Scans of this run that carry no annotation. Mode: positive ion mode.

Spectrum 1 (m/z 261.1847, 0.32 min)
<mzs>261.1844 238.1441 218.9845 205.1253 163.1131 149.0231 116.0536</mzs>
<intensities>1.000 0.019 0.017 0.121 0.027 0.147 0.019</intensities>

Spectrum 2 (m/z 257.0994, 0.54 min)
<mzs>234.9929 233.9856 216.9810 191.0255 175.9777 173.0143 171.9839 141.0722 140.0681 118.9437 111.0817 99.0446 90.9487 85.0295</mzs>
<intensities>0.080 0.090 0.071 0.085 0.035 0.091 0.158 0.052 1.000 0.061 0.036 0.137 0.107 0.073</intensities>

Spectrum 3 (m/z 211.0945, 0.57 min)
<mzs>211.0973 195.1229 189.0070 168.0105 167.0701 163.0051 158.9737 149.0595 144.9944 134.9737 116.9650 113.9638 111.9846 88.9689</mzs>
<intensities>0.820 0.260 0.308 1.000 0.660 0.231 0.348 0.230 0.607 0.299 0.372 0.294 0.409 0.748</intensities>

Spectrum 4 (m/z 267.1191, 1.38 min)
<mzs>249.1157 245.0144 244.8894 234.9050 216.8932 209.0817 209.0138 207.1021 121.0657 109.0660 101.0612 97.0659 95.0498 81.0711</mzs>
<intensities>0.196 1.000 0.588 0.160 0.221 0.798 0.184 0.468 0.257 0.245 0.519 0.157 0.183 0.211</intensities>

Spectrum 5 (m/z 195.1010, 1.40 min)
<mzs>195.1036 179.0687 177.0907 153.0904 149.0961 137.0597 135.0806 135.0440 131.0855 109.0651 107.0857 95.0496 93.0703 89.0602</mzs>
<intensities>1.000 0.158 0.350 0.149 0.387 0.213 0.281 0.530 0.199 0.198 0.332 0.166 0.150 0.306</intensities>

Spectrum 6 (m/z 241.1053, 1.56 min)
<mzs>241.1082 223.0947 183.1018 181.0499 167.0687 165.0913 143.1069 123.0807 109.0663 107.0856 99.0454 98.9845 95.0858 95.0495</mzs>
<intensities>1.000 0.182 0.173 0.225 0.196 0.174 0.193 0.197 0.174 0.199 0.305 0.172 0.182 0.256</intensities>

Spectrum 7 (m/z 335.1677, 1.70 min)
<mzs>335.1674 304.1443 303.1409 168.0741 167.0687 137.0581</mzs>
<intensities>0.573 0.167 1.000 0.030 0.026 0.030</intensities>

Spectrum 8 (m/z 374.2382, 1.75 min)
<mzs>358.2143 357.2115 241.0015 195.1257 185.0835 177.1123 163.0985 151.0982 145.0879 133.0877 101.0612 89.0612 87.0455 84.9611</mzs>
<intensities>0.133 0.608 0.262 0.104 0.115 0.142 0.074 0.079 0.313 0.807 0.332 1.000 0.109 0.127</intensities>

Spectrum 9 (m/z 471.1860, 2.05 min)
<mzs>471.1828 442.1827 441.1721 440.1645 277.1041 259.0780 235.0910 234.0858 219.0627 203.0525 185.0418 140.0681 113.0213 95.0108</mzs>
<intensities>1.000 0.013 0.042 0.018 0.022 0.053 0.031 0.162 0.017 0.022 0.029 0.023 0.016 0.017</intensities>

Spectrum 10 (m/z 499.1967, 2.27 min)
<mzs>499.2028 337.1445 272.1035 271.1007 267.1605 211.0784 185.0442 181.0511 140.0681 138.0644 137.0596 89.0610 86.0974 85.0295</mzs>
<intensities>1.000 0.011 0.009 0.108 0.032 0.013 0.020 0.021 0.077 0.020 0.236 0.025 0.010 0.011</intensities>

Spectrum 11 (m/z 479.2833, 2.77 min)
<mzs>479.2827 317.0649 297.1165 281.1578 187.1117 181.0494 167.0721 151.0405 147.0804 137.0597 133.0649 108.0527 107.0494 89.0608</mzs>
<intensities>1.000 0.073 0.020 0.021 0.068 0.041 0.020 0.020 0.031 0.155 0.057 0.027 0.305 0.021</intensities>

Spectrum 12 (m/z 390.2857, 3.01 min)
<mzs>327.2163 309.2055 291.1947 167.0337 150.0264 149.0232 143.1084 127.0754 125.0962 109.0650 107.0870 99.0443 95.0496 93.0703</mzs>
<intensities>0.035 0.061 0.044 0.114 0.040 1.000 0.031 0.028 0.050 0.034 0.032 0.049 0.024 0.025</intensities>

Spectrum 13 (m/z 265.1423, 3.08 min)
<mzs>265.1412 249.1481 249.1121 247.1326 233.1145 205.1218 191.1063 123.0804 109.0650 105.0701 99.0444 95.0859 95.0496 93.0712</mzs>
<intensities>1.000 0.245 0.234 0.234 0.342 0.208 0.223 0.296 0.325 0.214 0.392 0.221 0.243 0.249</intensities>

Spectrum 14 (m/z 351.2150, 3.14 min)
<mzs>351.2201 335.1890 333.2100 293.1773 251.1292 235.0939 165.0909 153.0910 135.0804 125.0961 123.0804 109.0649 107.0859 99.0444</mzs>
<intensities>1.000 0.021 0.043 0.037 0.031 0.035 0.021 0.026 0.024 0.024 0.025 0.032 0.028 0.044</intensities>

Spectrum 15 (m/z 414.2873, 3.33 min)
<mzs>351.2159 333.2061 307.1684 211.1356 209.1166 153.0909 133.0859 125.0962 123.0806 107.0856 107.0493 103.0393 99.0443 89.0602</mzs>
<intensities>0.702 0.447 0.477 0.769 0.745 0.620 0.447 0.902 0.478 0.448 1.000 0.512 0.742 0.664</intensities>

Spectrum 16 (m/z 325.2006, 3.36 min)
<mzs>325.2034 215.1795 147.1167 125.0961 123.0805 121.1013 119.0856 109.0649 107.0858 99.0444 95.0859 93.0702 81.0704 76.0399</mzs>
<intensities>0.925 0.665 0.684 0.616 0.718 0.732 0.620 0.696 0.758 0.988 1.000 0.909 0.642 0.942</intensities>

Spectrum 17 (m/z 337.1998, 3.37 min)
<mzs>337.1976 279.1564 153.0912 149.0583 125.0962 123.0806 109.1015 109.0649 107.0857 99.0444 95.0857 95.0494 93.0702 81.0704</mzs>
<intensities>1.000 0.071 0.066 0.056 0.080 0.093 0.071 0.085 0.064 0.085 0.057 0.083 0.057 0.081</intensities>

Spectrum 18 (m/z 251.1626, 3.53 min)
<mzs>251.1615 247.0851 233.1525 175.1115 145.1011 133.1010 125.0961 123.0805 109.0649 107.0858 105.0702 95.0859 93.0703 81.0704</mzs>
<intensities>1.000 0.062 0.070 0.073 0.052 0.078 0.050 0.067 0.060 0.079 0.054 0.063 0.088 0.056</intensities>

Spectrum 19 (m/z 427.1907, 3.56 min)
<mzs>275.1274 177.0546 151.0387 127.0752 125.0961 123.0803 123.0441 111.0807 109.0651 107.0857 99.0443 95.0860 93.0704 89.0602</mzs>
<intensities>0.678 1.000 0.568 0.548 0.808 0.523 0.906 0.487 0.659 0.674 0.808 0.482 0.560 0.525</intensities>

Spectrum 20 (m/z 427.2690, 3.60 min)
<mzs>427.2738 275.1266 151.0392 125.0962 123.0805 123.0440 109.0648 107.0858 99.0443 95.0494 93.0703 89.0601 83.0497 81.0704</mzs>
<intensities>1.000 0.075 0.104 0.122 0.093 0.106 0.132 0.117 0.141 0.106 0.088 0.102 0.091 0.081</intensities>

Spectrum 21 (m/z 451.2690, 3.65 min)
<mzs>451.2674 433.2571 394.2278 393.2241 377.1923 349.1980 336.1856 335.1822 309.1661 251.1249 165.0896 151.0734 137.0597 125.0961</mzs>
<intensities>1.000 0.055 0.048 0.174 0.065 0.040 0.117 0.500 0.058 0.076 0.020 0.018 0.025 0.019</intensities>

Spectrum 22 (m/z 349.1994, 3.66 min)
<mzs>349.1980 333.2112 315.1958 293.1739 209.1167 190.0964 183.1015 175.0754 149.0960 125.0961 109.0662 107.0857 101.0601 99.0443</mzs>
<intensities>1.000 0.051 0.032 0.039 0.030 0.029 0.043 0.039 0.032 0.042 0.030 0.040 0.061 0.048</intensities>

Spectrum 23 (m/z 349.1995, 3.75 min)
<mzs>349.1982 333.2108 233.1150 190.0965 175.0728 163.0735 149.0960 125.0961 123.0805 109.0651 107.0856 99.0444 95.0860 93.0702</mzs>
<intensities>1.000 0.053 0.040 0.033 0.055 0.033 0.032 0.053 0.033 0.036 0.033 0.053 0.035 0.032</intensities>

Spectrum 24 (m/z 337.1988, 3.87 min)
<mzs>337.1977 307.1023 133.1029 125.0978 123.0820 121.1014 119.0859 109.0664 107.0872 99.0456 95.0870 95.0496 93.0714 81.0705</mzs>
<intensities>1.000 0.066 0.064 0.057 0.070 0.063 0.056 0.071 0.067 0.080 0.084 0.056 0.067 0.067</intensities>

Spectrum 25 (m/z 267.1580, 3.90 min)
<mzs>267.1615 249.1480 231.1376 209.1168 125.0964 123.0805 121.1014 109.1014 109.0663 107.0858 99.0445 95.0859 93.0703 81.0705</mzs>
<intensities>1.000 0.401 0.230 0.346 0.295 0.266 0.329 0.235 0.241 0.325 0.269 0.384 0.311 0.414</intensities>

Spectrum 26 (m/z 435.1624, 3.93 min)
<mzs>435.1630 377.2318 293.1360 209.0802 208.0733 181.0495 177.0569 167.0702 153.0909 149.0597 125.0961 109.0662 99.0445 89.0601</mzs>
<intensities>1.000 0.053 0.036 0.057 0.036 0.048 0.051 0.043 0.039 0.040 0.047 0.039 0.039 0.042</intensities>

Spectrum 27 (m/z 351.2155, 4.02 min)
<mzs>351.2137 333.2107 125.0962 123.0805 121.1012 119.0856 109.1015 107.0858 105.0714 99.0444 95.0859 95.0496 93.0712 81.0712</mzs>
<intensities>1.000 0.068 0.067 0.074 0.052 0.052 0.056 0.083 0.047 0.064 0.099 0.056 0.066 0.070</intensities>

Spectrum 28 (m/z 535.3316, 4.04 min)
<mzs>535.3282 517.3196 477.2874 419.2444 393.2270 379.2069 335.1825 309.1657 251.1259 137.0595 133.0859 125.0959 107.0858 89.0602</mzs>
<intensities>1.000 0.042 0.047 0.041 0.052 0.038 0.061 0.057 0.038 0.056 0.041 0.064 0.047 0.070</intensities>

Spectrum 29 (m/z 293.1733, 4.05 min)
<mzs>293.1770 277.2199 275.2042 149.0960 147.1167 123.0805 119.0856 109.1014 107.0858 99.0807 99.0443 95.0859 93.0702 81.0704</mzs>
<intensities>1.000 0.520 0.549 0.753 0.515 0.545 0.555 0.551 0.724 0.612 0.510 0.714 0.582 0.562</intensities>

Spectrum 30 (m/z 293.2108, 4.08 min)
<mzs>277.2205 275.2046 209.1171 163.1115 151.1116 149.0980 121.1027 119.0856 107.0857 99.0807 95.0858 95.0495 93.0702 81.0704</mzs>
<intensities>0.681 0.528 0.695 0.531 0.912 0.515 0.519 0.479 0.739 0.541 0.729 1.000 0.589 0.569</intensities>

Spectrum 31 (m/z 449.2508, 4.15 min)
<mzs>415.2331 351.2198 335.1827 227.1311 193.1232 191.1049 189.1143 165.0908 125.0975 123.0805 107.0856 99.0443 95.0858 89.0602</mzs>
<intensities>0.641 0.610 0.612 0.816 0.823 0.582 0.584 0.572 1.000 0.763 0.581 0.586 0.689 0.599</intensities>

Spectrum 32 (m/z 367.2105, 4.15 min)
<mzs>367.2081 349.2060 135.0811 133.1030 125.0961 123.0804 109.0652 107.0859 105.0702 99.0445 95.0861 95.0497 93.0704 81.0704</mzs>
<intensities>1.000 0.161 0.179 0.154 0.174 0.182 0.249 0.259 0.177 0.298 0.237 0.205 0.212 0.201</intensities>

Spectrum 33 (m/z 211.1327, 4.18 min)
<mzs>211.1358 193.1221 149.0596 133.1028 111.0442 105.0714 105.0337 99.0443 95.0869 95.0496 83.0860 83.0496 81.0703 81.0340</mzs>
<intensities>0.999 0.979 1.000 0.464 0.719 0.416 0.594 0.474 0.453 0.543 0.734 0.512 0.591 0.896</intensities>

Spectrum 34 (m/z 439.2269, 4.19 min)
<mzs>251.1252 211.0938 163.1122 149.0980 145.1029 125.0976 121.1014 111.0807 109.0651 107.0858 99.0454 95.0868 95.0495 81.0704</mzs>
<intensities>0.561 0.555 0.693 0.585 0.517 1.000 0.581 0.599 0.713 0.698 0.682 0.826 0.604 0.728</intensities>

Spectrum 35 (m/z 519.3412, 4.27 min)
<mzs>519.3359 503.3395 501.3242 184.0729 125.0960 123.0819 121.1026 111.0807 109.1016 107.0858 99.0444 95.0861 93.0702 89.0602</mzs>
<intensities>1.000 0.042 0.048 0.057 0.082 0.040 0.044 0.056 0.042 0.062 0.080 0.049 0.045 0.064</intensities>

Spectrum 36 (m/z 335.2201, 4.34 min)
<mzs>335.2184 317.2150 151.1136 133.1027 127.0756 125.0961 123.0806 121.1017 109.1025 107.0858 99.0445 95.0859 93.0704 81.0704</mzs>
<intensities>1.000 0.049 0.030 0.033 0.029 0.041 0.035 0.031 0.036 0.041 0.031 0.038 0.042 0.033</intensities>

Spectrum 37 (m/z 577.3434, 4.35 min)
<mzs>577.3365 463.2670 387.2377 363.2140 213.1116 201.1274 125.0976 107.0857 95.0859 95.0495 93.0713 89.0601 83.0861 83.0497</mzs>
<intensities>1.000 0.168 0.118 0.118 0.154 0.103 0.227 0.132 0.111 0.112 0.117 0.111 0.105 0.103</intensities>

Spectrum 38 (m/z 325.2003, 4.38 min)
<mzs>325.2046 289.1847 137.0961 125.0961 123.0805 121.1015 119.0857 109.1013 109.0663 107.0870 99.0444 95.0859 93.0703 81.0704</mzs>
<intensities>1.000 0.577 0.522 0.519 0.575 0.596 0.586 0.611 0.728 0.823 0.604 0.881 0.742 0.784</intensities>

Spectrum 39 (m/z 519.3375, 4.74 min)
<mzs>519.3356 133.1008 125.0961 123.0803 123.0418 121.1014 111.0805 109.1013 109.0646 107.0859 95.0861 93.0703 89.0600 81.0704</mzs>
<intensities>1.000 0.054 0.098 0.053 0.055 0.060 0.065 0.068 0.055 0.090 0.083 0.073 0.094 0.055</intensities>

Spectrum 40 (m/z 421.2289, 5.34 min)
<mzs>421.2317 342.2689 341.2656 322.1461 321.1430 221.0545 203.0440 146.9815</mzs>
<intensities>0.801 0.239 1.000 0.044 0.273 0.116 0.059 0.329</intensities>

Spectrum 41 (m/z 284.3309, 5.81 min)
<mzs>284.3304 85.1016</mzs>
<intensities>1.000 0.007</intensities>

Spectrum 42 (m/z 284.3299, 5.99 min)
<mzs>284.3360 284.3008</mzs>
<intensities>1.000 0.123</intensities>

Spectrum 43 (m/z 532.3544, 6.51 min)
<mzs>504.4140 436.3789 435.3770 397.3320 207.1048 177.1139 133.0874 117.0926 97.1028 89.0601 87.0927 87.0452 85.1024 85.0773</mzs>
<intensities>0.230 0.086 0.275 0.107 0.068 0.109 0.466 0.285 0.074 1.000 0.072 0.076 0.315 0.249</intensities>

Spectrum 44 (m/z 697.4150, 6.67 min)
<mzs>619.4656 618.4623 617.4589 601.4984 574.4352 573.4329 486.3835 485.3820 117.0912 112.0872 110.0715 89.0600 87.0453 85.1017</mzs>
<intensities>0.052 0.410 1.000 0.020 0.057 0.277 0.029 0.023 0.033 0.037 0.024 0.026 0.021 0.027</intensities>

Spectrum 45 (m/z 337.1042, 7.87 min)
<mzs>337.1040 314.8591 314.8223 308.8069 296.1499 292.8799 290.8766 274.8691 272.8711 248.8891 246.8880 213.1168 164.9482 149.0708</mzs>
<intensities>1.000 0.110 0.092 0.162 0.988 0.257 0.447 0.246 0.373 0.094 0.168 0.196 0.158 0.584</intensities>

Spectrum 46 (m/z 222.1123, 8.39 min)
<mzs>222.1157 200.9721 200.0164 178.1226 177.9561 174.9930 159.9692 156.9823 155.9746 141.9603 137.9640 132.9604 119.0507 113.9639</mzs>
<intensities>0.525 1.000 0.453 0.274 0.782 0.160 0.323 0.424 0.992 0.309 0.175 0.155 0.224 0.272</intensities>

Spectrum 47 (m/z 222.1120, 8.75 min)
<mzs>222.1159 200.9720 200.0166 178.1249 177.9561 174.9934 163.0409 159.9689 156.9824 155.9767 141.9583 132.9603 119.0496 113.9652</mzs>
<intensities>0.706 1.000 0.480 0.267 0.689 0.273 0.169 0.404 0.405 0.910 0.284 0.168 0.280 0.336</intensities>

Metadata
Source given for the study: environmental samples
Acquired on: Q Exactive
Preparation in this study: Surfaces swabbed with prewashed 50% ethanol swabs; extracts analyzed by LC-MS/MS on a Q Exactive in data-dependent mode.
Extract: 50% ethanol swab
Material: surface swab
Setting: roommates apartment
Project: MS Human Habitat Group 4
